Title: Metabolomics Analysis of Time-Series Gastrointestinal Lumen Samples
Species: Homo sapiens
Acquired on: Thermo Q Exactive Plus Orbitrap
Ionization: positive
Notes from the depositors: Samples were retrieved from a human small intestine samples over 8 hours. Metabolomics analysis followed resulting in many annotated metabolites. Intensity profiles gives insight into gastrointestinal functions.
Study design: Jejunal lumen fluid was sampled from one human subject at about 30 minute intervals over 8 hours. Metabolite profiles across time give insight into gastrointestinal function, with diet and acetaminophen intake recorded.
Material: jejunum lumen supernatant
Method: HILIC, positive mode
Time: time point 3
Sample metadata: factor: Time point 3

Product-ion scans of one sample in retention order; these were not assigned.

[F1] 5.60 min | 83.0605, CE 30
56.050 2 | 83.061 100

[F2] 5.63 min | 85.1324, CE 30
66.116 47 | 68.130 100 | 85.132 48

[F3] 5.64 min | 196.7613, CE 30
67.054 55 | 81.070 73 | 83.085 33 | 84.045 100 | 95.086 94 | 119.086 35

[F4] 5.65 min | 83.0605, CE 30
56.050 2 | 83.061 100

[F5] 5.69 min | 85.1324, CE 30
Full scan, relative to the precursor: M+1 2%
66.116 46 | 68.130 100 | 85.132 45

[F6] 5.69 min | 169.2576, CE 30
66.115 1 | 68.130 1 | 81.070 1 | 85.132 100 | 109.065 1 | 169.258 3

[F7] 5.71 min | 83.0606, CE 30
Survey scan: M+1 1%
56.050 2 | 83.061 100

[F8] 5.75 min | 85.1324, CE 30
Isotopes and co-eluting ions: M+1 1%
66.116 47 | 68.130 100 | 85.132 47

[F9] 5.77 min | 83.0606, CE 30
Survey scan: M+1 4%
56.050 2 | 83.061 100

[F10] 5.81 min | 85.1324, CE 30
66.116 46 | 68.130 100 | 85.132 50

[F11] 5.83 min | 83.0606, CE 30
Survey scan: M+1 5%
56.050 2 | 83.061 100

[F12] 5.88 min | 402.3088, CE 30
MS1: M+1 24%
59.061 100 | 86.097 1 | 185.166 1 | 213.160 2

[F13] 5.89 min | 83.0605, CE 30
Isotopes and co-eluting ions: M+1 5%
56.050 2 | 83.061 100

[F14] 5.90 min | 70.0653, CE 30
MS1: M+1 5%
68.050 1 | 70.065 100

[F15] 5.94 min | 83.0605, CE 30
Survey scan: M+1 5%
56.050 2 | 83.061 100

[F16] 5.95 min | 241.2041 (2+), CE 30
51.126 2 | 52.597 2 | 57.070 2 | 58.065 100 | 73.461 2 | 81.070 16 | 82.333 2 | 84.081 4 | 87.440 2 | 95.086 2 | 123.117 32 | 140.144 8 | 173.282 2 | 175.561 2 | 196.171 2 | 208.870 2 | 236.076 2 | 241.204 67 | 299.549 2 | 342.265 63 | 343.272 6 | 461.493 3

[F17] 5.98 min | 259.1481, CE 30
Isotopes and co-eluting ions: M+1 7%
50.347 13 | 51.286 12 | 58.155 14 | 62.191 15 | 196.954 100

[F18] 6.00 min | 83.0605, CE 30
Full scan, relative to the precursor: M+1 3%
56.050 2 | 83.061 100

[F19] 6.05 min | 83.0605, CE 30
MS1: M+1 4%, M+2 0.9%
56.050 2 | 83.061 100

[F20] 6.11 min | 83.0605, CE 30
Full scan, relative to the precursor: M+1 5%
56.050 2 | 83.061 100

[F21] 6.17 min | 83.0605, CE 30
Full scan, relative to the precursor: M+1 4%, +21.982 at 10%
56.050 2 | 83.061 100

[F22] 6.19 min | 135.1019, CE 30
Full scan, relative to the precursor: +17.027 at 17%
78.836 100

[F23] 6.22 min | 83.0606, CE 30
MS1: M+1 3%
56.050 2 | 83.061 100

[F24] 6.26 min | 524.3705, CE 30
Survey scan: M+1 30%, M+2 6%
59.061 100 | 524.371 2

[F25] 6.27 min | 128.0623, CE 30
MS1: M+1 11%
101.693 1 | 128.062 100

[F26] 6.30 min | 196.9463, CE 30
155.086 100 | 169.101 59 | 182.109 51

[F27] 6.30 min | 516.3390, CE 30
81.070 2 | 86.097 4 | 95.086 2 | 107.086 3 | 126.022 29 | 133.102 2 | 145.102 3 | 157.102 2 | 159.117 6 | 161.133 2 | 171.116 2 | 185.133 3 | 199.148 7 | 208.064 12 | 209.133 12 | 211.149 4 | 213.164 8 | 223.149 2 | 225.164 3 | 227.144 14 | 227.180 7 | 229.160 3 | 241.196 4 | 295.243 3 | 319.243 21 | 337.253 50 | 462.268 100 | 480.278 8

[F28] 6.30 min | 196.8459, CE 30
155.086 100 | 169.102 72 | 182.109 67

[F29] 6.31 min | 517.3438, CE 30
86.097 5 | 126.022 26 | 159.117 3 | 160.120 2 | 171.116 2 | 186.136 2 | 199.148 3 | 200.152 4 | 208.064 8 | 209.067 4 | 209.133 4 | 210.136 7 | 211.149 2 | 212.152 2 | 213.164 3 | 214.168 5 | 227.143 5 | 227.179 2 | 228.147 8 | 228.184 4 | 242.199 2 | 296.246 2 | 319.243 2 | 320.246 17 | 337.253 6 | 338.257 40 | 463.271 100 | 481.282 8

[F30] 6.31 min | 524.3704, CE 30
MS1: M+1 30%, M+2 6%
59.061 100 | 524.371 1
